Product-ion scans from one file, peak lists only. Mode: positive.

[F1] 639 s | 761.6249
strong (>30%): 184.073
medium (5-30%): 185.076 620.567
weak (<5%): 70.944 139.036 153.914 242.240 529.395 562.138

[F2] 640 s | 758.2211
strong (>30%): 299.060 359.026 429.089
medium (5-30%): 73.047 91.057 149.045 167.055 184.073 221.085 225.043 239.095 281.051 336.291 341.015 355.067 415.032 422.357 503.106

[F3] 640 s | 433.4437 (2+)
strong (>30%): 433.442
medium (5-30%): 268.298 312.288 314.327 341.350 424.438 424.935
weak (<5%): 71.086 85.101 136.580 269.303 273.754 296.810 383.793 425.430 507.258 572.668 746.020

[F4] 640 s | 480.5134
strong (>30%): 480.512
medium (5-30%): 109.982 284.887 364.699

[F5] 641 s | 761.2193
strong (>30%): 184.073 299.060 300.061 301.058 620.567
medium (5-30%): 149.044 167.055 302.060 356.069 357.066 360.026 361.025 417.033 430.086 431.084 432.082 505.106 506.100

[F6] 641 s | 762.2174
strong (>30%): 184.073

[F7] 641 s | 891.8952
strong (>30%): 341.351 605.596 891.890
medium (5-30%): 338.305
weak (<5%): 74.030 156.069 184.073

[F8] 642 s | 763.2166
strong (>30%): 184.073
medium (5-30%): 185.076

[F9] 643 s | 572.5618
strong (>30%): 50.715 56.517 66.326 66.435 68.820 71.824 73.509 75.930 82.427 130.694 227.231 514.939

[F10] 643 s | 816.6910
strong (>30%): 184.073
medium (5-30%): 185.076
weak (<5%): 186.077

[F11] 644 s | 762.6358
strong (>30%): 184.073
medium (5-30%): 762.634

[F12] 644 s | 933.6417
strong (>30%): 459.106 652.595 776.588 835.657
medium (5-30%): 216.762 301.346

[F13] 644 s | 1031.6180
strong (>30%): 776.585 835.661
medium (5-30%): 133.128 148.159 246.272 257.798 386.923 524.369 747.907 941.595

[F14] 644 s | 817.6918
strong (>30%): 184.073
medium (5-30%): 185.076

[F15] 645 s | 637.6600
strong (>30%): 637.657
medium (5-30%): 252.269 284.011 350.424
weak (<5%): 141.955 146.149

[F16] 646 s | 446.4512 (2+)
strong (>30%): 446.450
medium (5-30%): 268.299 314.328 338.304 341.352 437.445 437.943
weak (<5%): 69.070 74.060 83.085 95.085 283.803 296.809 314.830 339.306 342.355 438.439 554.594

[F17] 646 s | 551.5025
strong (>30%): 551.505
medium (5-30%): 60.013 92.959 167.175 330.147 338.774

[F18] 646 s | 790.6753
strong (>30%): 184.073
weak (<5%): 185.077 186.077

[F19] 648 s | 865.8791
strong (>30%): 151.062 278.299 341.352 579.579 788.356
medium (5-30%): 285.960

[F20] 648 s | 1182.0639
strong (>30%): 313.272 314.275 339.288 552.502 577.515 578.520
medium (5-30%): 84.114 155.905 244.871 245.273 259.771 275.777 312.725 753.466 791.783

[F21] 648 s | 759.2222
strong (>30%): 299.059 300.061 356.068 504.105
medium (5-30%): 64.011 88.913 287.129 349.017 355.069 359.030 391.993 426.412

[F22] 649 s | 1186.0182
strong (>30%): 591.497 617.509
medium (5-30%): 88.106 116.963 233.742 318.751 345.140 417.686 638.183 838.141 917.559

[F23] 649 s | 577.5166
strong (>30%): 577.514
medium (5-30%): 57.070 75.902 239.237 257.888 283.876

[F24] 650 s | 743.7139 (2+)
strong (>30%): 446.450 446.952
medium (5-30%): 112.311 120.061 126.831 160.177 184.073 274.995 327.283 339.290 357.435 357.687 408.977 437.944 447.449 461.681 874.914 1025.225

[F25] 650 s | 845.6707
strong (>30%): 184.073
medium (5-30%): 72.908 105.937 111.059 116.983 164.972 185.076 186.078 202.829 238.839 374.375

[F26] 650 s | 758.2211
strong (>30%): 184.073 299.061 355.067 359.026 429.088
medium (5-30%): 89.073 281.050 346.008 415.035 432.260 503.104 563.791 650.910

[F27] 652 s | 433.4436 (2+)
strong (>30%): 433.442
medium (5-30%): 91.295 96.305 219.004 268.299 312.289 314.326 341.350 398.409 424.443 424.933 455.327
weak (<5%): 91.753 104.064 110.790 153.012 276.968 516.885

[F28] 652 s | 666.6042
strong (>30%): 71.044 95.894 100.010 128.891 135.994 361.371 497.464 608.127

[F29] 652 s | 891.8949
strong (>30%): 341.351 605.596 891.891
medium (5-30%): 204.964 210.124 413.823 415.973 486.807 869.673

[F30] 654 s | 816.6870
strong (>30%): 184.073

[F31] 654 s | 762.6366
strong (>30%): 184.073
medium (5-30%): 762.635

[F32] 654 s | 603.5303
strong (>30%): 53.284 54.470 58.128 60.710 65.482 69.920 78.763 91.291 230.216 271.451 603.527

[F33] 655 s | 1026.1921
strong (>30%): 239.096 375.143 376.954 896.744

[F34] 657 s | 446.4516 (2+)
strong (>30%): 446.450
medium (5-30%): 268.299 314.327 338.303 341.351 437.443 437.944
weak (<5%): 74.060 81.070 95.085 267.348 269.302 287.305 296.811 297.310 314.830 554.595 627.652

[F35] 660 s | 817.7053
strong (>30%): 184.073
medium (5-30%): 185.076
weak (<5%): 159.071 186.077 327.131

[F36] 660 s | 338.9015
strong (>30%): 142.948
weak (<5%): 121.140

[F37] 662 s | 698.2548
strong (>30%): 52.081 64.890 113.842 145.976 146.868 221.085 225.042 239.095 242.042 251.000 295.103 369.121

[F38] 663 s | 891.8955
strong (>30%): 228.828 341.347 605.594 637.712 716.805 891.885

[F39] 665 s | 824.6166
strong (>30%): 184.073 397.364 683.592
medium (5-30%): 66.993 94.111 156.108 188.017 318.989 355.208 803.496

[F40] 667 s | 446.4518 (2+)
strong (>30%): 446.450
medium (5-30%): 268.297 314.330 338.305 341.351
weak (<5%): 86.704 99.768 116.868 233.000 339.310 354.137 394.893 437.942

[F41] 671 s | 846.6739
strong (>30%): 184.073
medium (5-30%): 72.021 75.978 207.149 293.096 300.305 481.711 630.035 661.610

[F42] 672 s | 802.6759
strong (>30%): 184.073
medium (5-30%): 802.665
weak (<5%): 185.076

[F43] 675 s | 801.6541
strong (>30%): 184.073
weak (<5%): 185.076 801.651

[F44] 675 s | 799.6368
strong (>30%): 149.134 154.144 168.058 236.973 278.884 412.417 545.517 594.592 740.558 799.626

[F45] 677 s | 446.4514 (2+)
strong (>30%): 446.451
medium (5-30%): 69.259 75.778 122.648 123.447 140.516 220.019 228.469 247.257 301.553 304.238 314.326 321.848 338.304 375.301 711.994 826.888 868.494

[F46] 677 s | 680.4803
strong (>30%): 551.329 607.386 663.451
medium (5-30%): 79.089 140.897 164.054 176.870 366.273 565.549

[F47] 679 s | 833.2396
strong (>30%): 299.061 355.070 356.069
medium (5-30%): 156.038 221.084 239.095 240.097 281.047 285.009 300.062 313.219 359.029 373.083 415.037 416.032

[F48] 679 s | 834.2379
strong (>30%): 299.060 355.068 356.070 357.067
medium (5-30%): 72.084 122.058 149.044 167.055 221.084 225.043 239.094 285.010 301.059 361.025 417.038 433.307

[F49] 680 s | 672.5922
strong (>30%): 82.096 109.873 156.060 161.066 191.204 194.979 196.797 235.914 283.237 450.985

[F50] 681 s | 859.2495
strong (>30%): 172.169 230.977 372.176 839.216

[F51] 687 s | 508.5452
strong (>30%): 508.544
weak (<5%): 56.024 66.000 89.946 97.931

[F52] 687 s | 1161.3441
strong (>30%): 82.015 91.058 93.863 312.969 334.149 355.069 356.067 474.043 475.578 514.652 598.766 600.619

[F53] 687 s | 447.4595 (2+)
strong (>30%): 447.458
medium (5-30%): 91.292 268.297 314.329 340.320 341.356 438.454 438.954
weak (<5%): 71.456 104.521 117.370 124.551 133.060 172.769 379.822 396.236 575.291 691.426

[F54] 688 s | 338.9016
strong (>30%): 142.948
weak (<5%): 62.027 70.085 74.994 139.067 263.060 282.848

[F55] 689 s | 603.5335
strong (>30%): 603.530
medium (5-30%): 66.966 71.879 80.060 98.979 361.422 473.740 562.008

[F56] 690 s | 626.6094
strong (>30%): 63.906 205.877 465.159 581.439

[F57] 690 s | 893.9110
strong (>30%): 341.352 607.608 893.904
medium (5-30%): 68.029 219.857 340.919 872.388

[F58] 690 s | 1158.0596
strong (>30%): 577.515 603.529
medium (5-30%): 169.004 223.776 362.721

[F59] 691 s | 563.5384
strong (>30%): 69.070 71.085 83.085 97.101 111.117 563.536

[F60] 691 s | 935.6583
strong (>30%): 654.604 778.603 837.672
medium (5-30%): 113.931 192.935 653.040

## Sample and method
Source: Homo sapiens
Mass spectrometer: Thermo Q Exactive Orbitrap
Sample: genotype: empty vector control; material: prostate cancer cells; strain: CWR22res; extract: butanol-methanol 1:1; chromatography: Reversed phase; Acquity CSH C18 (100 x 2.1mm, 1.7um); condition: CWR22res_EV
Title: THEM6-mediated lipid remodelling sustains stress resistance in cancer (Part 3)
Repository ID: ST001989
